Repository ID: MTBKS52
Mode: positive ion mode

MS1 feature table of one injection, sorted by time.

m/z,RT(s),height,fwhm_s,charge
184.988,700,3.5e1,4,-
452.249,700,9.1e0,4,-
140.995,700,2.6e1,6,-
147.965,701,8.1e0,3,-
110.020,701,3.9e1,58,-
117.056,701,3.0e0,5,-
130.972,702,2.9e1,8,-
114.016,702,7.1e0,5,-
101.011,702,6.1e0,4,-
111.634,702,4.1e0,5,-
279.236,703,2.3e1,5,-
153.125,703,4.1e0,5,-
160.989,703,3.0e0,6,-
113.017,703,1.5e1,4,-
101.508,703,8.1e0,4,-
109.520,703,6.1e0,3,-
243.889,704,1.5e1,7,-
114.968,704,5.1e0,6,-
117.956,704,1.6e1,4,-
102.090,704,5.1e0,8,-
241.891,705,2.1e1,7,-
537.298,705,1.6e1,3,-
128.955,705,2.7e1,5,-
137.970,705,9.5e0,5,-
110.522,705,7.1e0,5,-
122.973,705,3.0e0,6,-
112.520,706,2.0e1,12,-
101.070,706,1.3e1,3,-
137.966,706,1.1e1,6,-
586.461,706,3.0e0,5,-
569.262,706,7.1e0,5,-
243.879,707,1.4e1,8,-
167.990,707,5.1e0,4,-
151.986,707,4.1e0,5,-
100.966,707,4.1e0,4,-
109.020,708,6.1e0,5,-
161.970,708,4.1e0,4,-
101.011,708,4.1e0,3,-
496.349,708,2.8e1,6,-
140.957,708,1.6e1,8,-
